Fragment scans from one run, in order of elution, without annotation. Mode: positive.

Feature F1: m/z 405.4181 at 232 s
#Product m/z	intensity [%]
405.420	100.0
149.024	4.0
237.233	3.3
256.961	2.6
322.179	2.6
241.036	2.5
370.232	1.6
368.792	1.6
345.053	1.5
123.115	1.3

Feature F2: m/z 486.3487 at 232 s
#Product m/z	intensity [%]
88.113	100.0
399.248	62.3
469.358	45.0
260.004	25.1

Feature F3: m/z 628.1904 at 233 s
#Product m/z	intensity [%]
628.192	100.0
355.072	72.5
371.102	66.7
223.060	33.1
281.053	24.7
445.129	24.2
611.160	13.5
241.065	13.1
445.110	11.9
593.153	11.8

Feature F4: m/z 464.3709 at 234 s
#Product m/z	intensity [%]
74.099	100.0
343.020	70.8
300.003	30.6
447.113	28.0
88.112	21.4
223.060	19.8
431.094	18.3

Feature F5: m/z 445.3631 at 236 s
#Product m/z	intensity [%]
428.310	100.0
427.354	67.2
315.190	33.4
316.181	28.9
165.097	11.0
296.996	10.3
341.011	9.5
316.200	9.1
167.063	8.8
278.220	8.6

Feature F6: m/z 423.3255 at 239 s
#Product m/z	intensity [%]
423.330	100.0
165.093	44.4
214.996	30.0
95.089	18.7
245.157	16.0
137.099	15.0
191.109	7.1
81.068	6.9
123.121	5.7
205.123	5.5

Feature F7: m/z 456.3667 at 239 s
#Product m/z	intensity [%]
439.340	100.0
456.364	55.8
351.327	46.8
333.316	31.1
361.309	13.5
395.354	11.1
379.310	9.1
315.296	7.0
315.311	5.3
344.951	4.7

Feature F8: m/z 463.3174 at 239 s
#Product m/z	intensity [%]
463.318	100.0
446.118	11.3
88.118	2.2
88.110	1.4
151.078	0.9

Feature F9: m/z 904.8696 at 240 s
#Product m/z	intensity [%]
887.370	100.0
888.374	21.0
885.365	18.8
769.289	7.7
904.864	7.2
886.364	7.1
809.323	5.5

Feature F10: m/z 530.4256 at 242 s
#Product m/z	intensity [%]
530.432	100.0
292.204	15.8
512.413	2.7
257.137	1.9

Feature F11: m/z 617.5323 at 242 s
#Product m/z	intensity [%]
617.533	100.0
558.164	11.1
88.114	10.8
498.145	4.2
530.429	2.4
499.148	1.8
469.112	1.8
558.125	0.7
557.164	0.7
544.148	0.7

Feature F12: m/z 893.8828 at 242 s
#Product m/z	intensity [%]
885.365	100.0
767.296	17.6
893.881	13.4
886.406	5.4
807.324	5.1
886.357	5.0

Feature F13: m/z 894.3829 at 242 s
#Product m/z	intensity [%]
885.372	100.0
886.372	68.6
894.378	16.9
768.309	9.6
808.319	8.1
689.234	5.8
690.248	5.5
767.279	5.2
807.314	5.1
886.322	4.8

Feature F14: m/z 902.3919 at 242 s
#Product m/z	intensity [%]
885.363	100.0
767.287	12.7
902.390	10.7
807.319	10.2
689.241	5.4
886.365	5.4
649.209	4.6

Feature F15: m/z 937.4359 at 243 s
#Product m/z	intensity [%]
885.365	100.0
886.369	30.7
902.380	18.1
767.286	11.2
902.412	7.1
891.410	6.4
937.426	6.1
808.332	5.4
807.311	5.3
907.368	5.0

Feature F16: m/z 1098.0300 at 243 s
#Product m/z	intensity [%]
885.367	100.0
886.370	60.9
902.397	16.7
903.385	9.9
902.895	7.8
807.326	4.3

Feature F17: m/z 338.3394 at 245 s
#Product m/z	intensity [%]
338.341	100.0
256.265	39.2
321.204	3.5
254.149	2.3
296.200	1.9
88.078	1.8
100.111	1.8
88.115	1.8
171.138	1.7
143.109	1.6

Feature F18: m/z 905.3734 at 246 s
#Product m/z	intensity [%]
888.374	100.0
886.363	12.8
885.361	12.8
887.371	9.6
770.296	4.1
810.330	4.1

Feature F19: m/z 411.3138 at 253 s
#Product m/z	intensity [%]
351.259	100.0
351.246	22.4
411.310	19.1
393.298	11.5
151.035	7.1
219.055	6.4
394.298	5.8
394.318	5.8
350.964	5.4
350.987	5.4

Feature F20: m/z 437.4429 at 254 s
#Product m/z	intensity [%]
392.285	100.0
149.023	57.9
437.441	39.7
150.028	31.7
256.967	29.5
88.112	24.5
280.162	17.6
377.178	17.3
391.288	16.8
167.035	16.4

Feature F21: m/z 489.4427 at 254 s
#Product m/z	intensity [%]
489.440	100.0
317.106	13.0
416.343	12.8
472.331	8.9
445.340	3.8
204.980	3.5
123.117	3.4
99.095	3.1
169.086	2.3
377.122	1.9

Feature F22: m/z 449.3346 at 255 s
#Product m/z	intensity [%]
449.336	100.0
59.064	52.7
282.282	4.8
350.343	4.2

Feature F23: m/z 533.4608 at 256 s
#Product m/z	intensity [%]
533.467	100.0
143.116	14.1
473.286	12.6
473.266	12.1
474.269	10.2
516.368	4.6
143.159	4.5
460.398	4.3
143.134	4.0
249.037	3.2

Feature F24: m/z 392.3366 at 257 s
#Product m/z	intensity [%]
149.023	100.0
150.027	52.8
167.034	12.0
280.162	7.9
168.037	5.5

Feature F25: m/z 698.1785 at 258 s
#Product m/z	intensity [%]
638.157	100.0
698.179	43.0
594.171	19.0
521.134	17.7
656.167	9.6

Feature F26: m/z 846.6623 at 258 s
#Product m/z	intensity [%]
846.664	100.0
307.263	58.8
829.640	50.7
531.386	45.7
811.633	17.2
829.592	11.6
811.614	8.9
661.598	4.8
425.323	3.9
245.228	3.7

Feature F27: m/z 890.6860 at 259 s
#Product m/z	intensity [%]
890.691	100.0
307.262	37.7
575.416	34.1
873.663	33.6
855.647	16.7
469.347	3.7
855.679	3.1
425.317	2.6
837.609	1.9
855.599	1.7

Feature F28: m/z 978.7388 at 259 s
#Product m/z	intensity [%]
978.740	100.0
663.469	22.2
961.721	18.3
307.262	17.8
943.692	7.4
451.334	2.8
619.427	1.7
619.468	1.6
943.722	1.3

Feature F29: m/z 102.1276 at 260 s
#Product m/z	intensity [%]
102.130	100.0
60.048	25.1
60.084	23.6
74.100	1.2

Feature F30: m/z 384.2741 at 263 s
#Product m/z	intensity [%]
384.274	100.0
255.126	31.6
227.127	12.6
165.092	7.5
73.029	7.3
121.063	2.8

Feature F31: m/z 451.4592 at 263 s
#Product m/z	intensity [%]
88.110	100.0
451.455	81.5
59.064	62.8
391.275	55.1
344.139	25.9
60.063	16.2
60.084	13.5

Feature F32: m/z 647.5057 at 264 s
#Product m/z	intensity [%]
647.497	100.0
184.073	77.5
257.101	26.1
413.269	7.5
256.959	7.1
413.279	4.5
257.160	3.6

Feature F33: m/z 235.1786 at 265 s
#Product m/z	intensity [%]
235.178	100.0
86.098	33.2
179.104	10.7
58.067	3.7
113.951	3.1
218.107	2.9
174.086	2.1
175.042	1.7
57.077	1.6
179.117	1.4

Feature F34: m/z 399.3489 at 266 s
#Product m/z	intensity [%]
338.966	100.0
299.161	51.8
339.345	39.1
199.078	15.7
123.115	12.9
256.962	11.6
339.005	8.9
338.990	8.0
214.956	6.4
88.112	4.3

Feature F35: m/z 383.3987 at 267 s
#Product m/z	intensity [%]
383.398	100.0
323.006	14.5
172.988	10.6
195.116	5.6
322.981	3.6
88.108	1.9
88.116	1.9

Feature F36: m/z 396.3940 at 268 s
#Product m/z	intensity [%]
396.394	100.0
59.063	73.5
102.130	9.5
309.177	6.3
338.329	3.3

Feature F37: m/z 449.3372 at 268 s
#Product m/z	intensity [%]
449.336	100.0
59.064	35.4

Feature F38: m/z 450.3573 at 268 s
#Product m/z	intensity [%]
450.357	100.0
59.063	33.3
60.082	25.0
60.069	5.1
60.089	3.4
149.027	2.7

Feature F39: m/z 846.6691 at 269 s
#Product m/z	intensity [%]
846.663	100.0
829.645	19.5
307.263	12.0
531.400	11.6
829.617	7.0
531.375	5.8
829.497	5.4
575.492	4.5
381.301	3.7
425.343	2.6

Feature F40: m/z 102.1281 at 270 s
#Product m/z	intensity [%]
102.130	100.0
60.047	24.0
60.084	23.7
58.069	1.6

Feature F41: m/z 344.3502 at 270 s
#Product m/z	intensity [%]
344.348	100.0
327.078	28.1
327.004	11.9
98.984	6.4
251.003	5.1
174.991	3.8
327.198	3.3
215.028	2.8
327.217	1.6
251.047	1.6

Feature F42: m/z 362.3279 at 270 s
#Product m/z	intensity [%]
362.332	100.0
241.987	11.1
256.262	1.8

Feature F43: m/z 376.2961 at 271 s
#Product m/z	intensity [%]
376.294	100.0
256.962	22.1
372.252	8.0
359.207	7.8
359.317	2.6

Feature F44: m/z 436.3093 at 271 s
#Product m/z	intensity [%]
376.285	100.0
391.284	62.3
149.023	40.4
167.034	16.3
154.057	12.9
271.970	12.6
279.155	11.9
310.217	11.6
374.272	9.5
295.191	7.5

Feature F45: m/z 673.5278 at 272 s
#Product m/z	intensity [%]
673.521	100.0
184.073	53.4
283.117	2.8

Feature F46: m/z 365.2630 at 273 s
#Product m/z	intensity [%]
365.263	100.0
217.020	7.4
244.924	5.9
222.085	5.6
203.055	5.4
84.084	3.4

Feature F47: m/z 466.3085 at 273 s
#Product m/z	intensity [%]
466.314	100.0
293.188	57.0
431.333	36.9
119.081	13.3
371.228	8.6
371.244	8.6

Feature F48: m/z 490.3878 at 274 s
#Product m/z	intensity [%]
490.389	100.0
100.113	43.7
417.359	6.9
83.088	4.3
473.317	3.2
391.285	3.2
361.201	2.6
55.057	2.3
124.118	1.8

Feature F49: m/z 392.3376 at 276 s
#Product m/z	intensity [%]
149.023	100.0
150.026	50.7
167.034	13.3
280.161	7.7
168.037	5.6

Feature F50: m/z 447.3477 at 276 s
#Product m/z	intensity [%]
429.372	100.0
401.338	47.5
181.051	43.4
429.336	31.3
177.091	21.8
251.139	18.1
405.342	16.5
364.184	16.4
388.185	12.9
291.232	11.2

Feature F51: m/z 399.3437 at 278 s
#Product m/z	intensity [%]
338.968	100.0
399.344	86.3
256.968	49.1
299.156	33.7
199.069	19.7
339.048	15.4
88.112	5.2
276.982	4.6

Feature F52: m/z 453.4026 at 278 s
#Product m/z	intensity [%]
328.312	100.0
310.313	63.0
88.115	6.7

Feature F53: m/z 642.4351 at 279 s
#Product m/z	intensity [%]
625.402	100.0
505.348	82.1
385.293	70.3
487.339	49.8
239.242	32.6
367.281	23.5
610.436	21.8
467.366	21.2
453.361	18.8
369.244	9.4

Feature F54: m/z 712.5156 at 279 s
#Product m/z	intensity [%]
712.512	100.0
88.115	16.4
652.131	6.9
385.294	4.8
593.114	4.0

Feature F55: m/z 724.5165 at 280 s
#Product m/z	intensity [%]
724.523	100.0
451.267	15.0
535.389	8.3
223.135	5.0
467.370	3.9
619.196	3.5
100.116	2.7
617.161	2.7
602.274	2.6
416.360	2.2

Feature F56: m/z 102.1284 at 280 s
#Product m/z	intensity [%]
102.130	100.0
60.047	28.5
60.084	24.0
58.067	1.2

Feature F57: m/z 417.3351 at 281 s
#Product m/z	intensity [%]
88.114	100.0
234.890	40.3
357.085	33.2
153.050	10.9

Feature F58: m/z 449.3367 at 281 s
#Product m/z	intensity [%]
449.340	100.0
59.063	31.9

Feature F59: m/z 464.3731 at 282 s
#Product m/z	intensity [%]
464.372	100.0
74.100	16.3
447.124	14.2
88.114	8.4
419.332	4.6

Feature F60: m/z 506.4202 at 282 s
#Product m/z	intensity [%]
433.380	100.0
88.114	62.0
367.337	23.1
123.118	21.7
432.379	15.9
366.337	13.6
407.353	11.1
446.375	9.3
102.128	4.4

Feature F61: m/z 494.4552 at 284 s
#Product m/z	intensity [%]
494.460	100.0
102.128	93.7
88.115	91.7
477.303	82.9
407.351	70.9
103.133	34.2
364.167	32.2
452.344	17.9
104.135	17.2
83.089	11.5

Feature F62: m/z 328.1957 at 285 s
#Product m/z	intensity [%]
328.193	100.0
311.166	55.9
73.033	18.9
283.171	18.0
195.127	16.3
283.178	16.1
133.083	13.0
177.117	13.0
205.116	11.2
98.985	7.7

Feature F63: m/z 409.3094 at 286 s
#Product m/z	intensity [%]
392.284	100.0
149.024	91.5
150.028	47.5
167.035	17.4
151.075	12.0
262.152	10.9
168.034	8.3
280.164	8.2
245.156	4.6

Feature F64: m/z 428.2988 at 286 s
#Product m/z	intensity [%]
428.297	100.0
271.158	35.2
88.114	14.0
299.135	13.5
165.094	9.7
121.067	8.1
100.114	6.9
411.290	6.0
102.131	4.9
367.948	3.8

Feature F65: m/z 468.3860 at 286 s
#Product m/z	intensity [%]
468.391	100.0
451.372	66.8
283.178	63.7
177.107	9.0
89.064	6.4
102.125	4.5

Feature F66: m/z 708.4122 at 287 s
#Product m/z	intensity [%]
708.407	100.0
648.142	61.7
88.111	14.8
648.195	12.3
648.176	9.3
645.389	6.2

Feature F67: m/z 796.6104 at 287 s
#Product m/z	intensity [%]
796.621	100.0
761.542	71.7
779.439	67.0
493.391	44.4
743.535	43.6
761.558	33.1
405.297	32.2
469.384	17.3
437.268	16.7
227.201	12.1

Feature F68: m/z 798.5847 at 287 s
#Product m/z	intensity [%]
391.286	100.0
798.579	52.0
149.021	25.9
780.553	23.3
279.160	14.6
167.038	12.3
113.133	5.1
184.072	4.8

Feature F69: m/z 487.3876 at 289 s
#Product m/z	intensity [%]
487.385	100.0
59.063	14.0
187.112	4.1
405.256	3.0

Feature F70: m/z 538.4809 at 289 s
#Product m/z	intensity [%]
538.478	100.0
88.114	53.6
478.206	49.2
520.316	38.5
520.345	38.5
137.131	13.2
461.349	12.1
260.233	9.1

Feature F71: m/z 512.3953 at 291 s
#Product m/z	intensity [%]
512.399	100.0
435.347	40.2
407.350	27.5
495.362	18.6
375.326	16.2
449.359	12.0
417.335	10.2
327.204	8.7
373.342	6.5
389.336	6.5

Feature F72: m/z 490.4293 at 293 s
#Product m/z	intensity [%]
100.113	100.0
55.058	10.6
391.278	8.3
83.087	8.1

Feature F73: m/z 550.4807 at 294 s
#Product m/z	intensity [%]
88.113	100.0
490.255	61.7
317.119	12.2
490.234	10.1
204.980	9.8
318.110	4.1

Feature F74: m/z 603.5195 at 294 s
#Product m/z	intensity [%]
603.514	100.0
558.455	89.3
543.300	12.6
558.430	5.1

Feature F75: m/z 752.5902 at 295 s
#Product m/z	intensity [%]
227.199	100.0
735.542	90.0
362.235	68.9
577.440	58.0
293.213	44.3
361.236	40.9
507.330	40.8
717.535	34.6
453.265	33.0
88.114	31.5

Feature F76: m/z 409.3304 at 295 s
#Product m/z	intensity [%]
409.327	100.0
392.285	68.3
149.023	61.1
150.027	44.1
165.096	25.4
265.185	12.9
179.105	10.6
71.086	10.5
205.122	9.4
151.075	8.9

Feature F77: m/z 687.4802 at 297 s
#Product m/z	intensity [%]
687.473	100.0
184.071	20.2

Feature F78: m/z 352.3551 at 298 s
#Product m/z	intensity [%]
352.357	100.0
88.114	5.8
149.026	4.5
310.166	3.5
185.148	3.3
269.159	3.2
199.140	2.8
335.205	2.7
180.069	2.6
279.090	2.5

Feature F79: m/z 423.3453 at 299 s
#Product m/z	intensity [%]
423.343	100.0
405.343	13.2
165.090	12.9
177.091	10.4
179.105	8.3
205.120	6.9
214.990	6.0
99.116	4.8
251.158	4.6
391.348	4.6

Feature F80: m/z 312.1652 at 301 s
#Product m/z	intensity [%]
183.098	100.0
239.150	72.0
295.202	26.7
73.032	26.5
133.087	23.9
267.143	16.9

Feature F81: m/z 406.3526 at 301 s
#Product m/z	intensity [%]
406.354	100.0
123.123	10.3
81.066	8.3
58.068	7.1
149.021	5.7
95.088	4.5
88.115	4.3

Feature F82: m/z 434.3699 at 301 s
#Product m/z	intensity [%]
416.365	100.0
417.341	97.0
434.371	47.7
151.077	41.1
150.061	17.2
310.060	12.4
149.028	8.6
88.113	6.6
207.105	5.1
152.088	4.3

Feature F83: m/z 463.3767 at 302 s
#Product m/z	intensity [%]
463.373	100.0
445.368	25.2
445.338	15.7
361.275	11.3
167.073	9.6
341.019	8.3
179.073	8.0
342.014	5.5
177.093	4.0
57.078	3.4

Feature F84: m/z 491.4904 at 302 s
#Product m/z	intensity [%]
100.113	100.0
491.488	88.2
101.113	59.1
83.087	15.8
391.275	10.9
59.067	7.2
149.021	6.8
84.090	6.3
458.374	5.9
408.217	5.6

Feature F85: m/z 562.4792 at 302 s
#Product m/z	intensity [%]
562.486	100.0
100.113	12.1
88.114	7.3
502.364	5.8
88.107	2.4

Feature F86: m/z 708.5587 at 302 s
#Product m/z	intensity [%]
708.563	100.0
517.472	46.0
409.261	22.0
227.201	21.3
519.406	15.1
691.510	12.1
493.397	7.1
413.278	3.7
517.507	2.1
409.222	1.9

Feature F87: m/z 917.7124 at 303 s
#Product m/z	intensity [%]
917.702	100.0
485.350	53.3
455.348	48.1
485.366	37.1
467.349	23.3
829.522	20.7
871.562	16.9
857.539	16.8
455.370	13.8
308.267	10.1

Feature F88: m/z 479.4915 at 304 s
#Product m/z	intensity [%]
88.114	100.0
479.494	76.3
89.117	25.3
462.459	7.6
413.260	5.4
340.349	4.9

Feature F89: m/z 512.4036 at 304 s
#Product m/z	intensity [%]
327.203	100.0
435.341	60.5
495.375	41.5
133.087	18.3
89.059	17.6
125.055	9.3

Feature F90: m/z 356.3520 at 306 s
#Product m/z	intensity [%]
356.352	100.0
227.127	93.3
283.261	43.8
283.174	38.8
311.168	21.4
165.090	16.8
133.085	16.4
121.064	13.3
209.119	7.9
57.073	6.0

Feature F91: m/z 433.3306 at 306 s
#Product m/z	intensity [%]
149.025	100.0
71.088	10.6

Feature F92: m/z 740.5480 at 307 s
#Product m/z	intensity [%]
740.547	100.0
88.114	11.4
698.535	9.6
551.495	9.1
722.502	8.3
411.314	6.1
313.273	5.4
581.393	4.4
414.267	3.7
625.502	3.6

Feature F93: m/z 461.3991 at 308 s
#Product m/z	intensity [%]
461.397	100.0
387.359	30.3
419.349	24.3
429.377	21.3
153.051	12.2
401.149	10.3
193.122	9.5
155.070	8.5
183.064	6.9
177.094	6.8

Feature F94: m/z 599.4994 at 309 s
#Product m/z	intensity [%]
599.503	100.0
313.269	10.0
581.418	8.4
517.483	3.5
495.264	3.4
423.314	1.6
423.336	0.8

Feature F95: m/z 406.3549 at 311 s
#Product m/z	intensity [%]
406.352	100.0
123.117	5.3
288.004	3.1
235.155	2.8
261.154	2.2
245.147	2.1
149.028	0.9
102.127	0.8

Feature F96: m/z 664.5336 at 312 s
#Product m/z	intensity [%]
664.529	100.0
227.201	39.2
540.481	3.2
549.484	2.7
255.240	1.9
271.229	1.7
604.307	1.7

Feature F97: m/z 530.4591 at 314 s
#Product m/z	intensity [%]
431.351	100.0
530.467	85.8
167.070	13.0
470.359	12.2
472.391	8.9
207.100	8.2
470.327	7.1
413.337	6.7
457.391	5.0
100.113	4.1

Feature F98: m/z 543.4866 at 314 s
#Product m/z	intensity [%]
543.488	100.0
470.399	10.3
483.326	7.9
123.116	3.3
508.339	3.1
226.006	2.9
526.368	2.6
508.349	2.4
470.377	2.2
225.008	1.9

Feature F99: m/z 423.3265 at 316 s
#Product m/z	intensity [%]
165.091	100.0
214.983	91.9
340.193	73.5
81.070	54.7
127.085	44.9
381.334	33.4
294.179	29.3
273.187	28.2
319.035	20.3
258.979	18.3

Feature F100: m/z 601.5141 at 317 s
#Product m/z	intensity [%]
601.513	100.0
416.361	12.7
416.257	8.6
584.430	8.3
415.246	7.6
413.282	5.4
548.486	3.6
541.343	3.6
89.059	2.7
133.083	2.0

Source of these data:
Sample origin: Homo sapiens
Sample: material: subcutaneous adipose tissue; method: QTOF positive mode; treatment: before acute exercise
Title: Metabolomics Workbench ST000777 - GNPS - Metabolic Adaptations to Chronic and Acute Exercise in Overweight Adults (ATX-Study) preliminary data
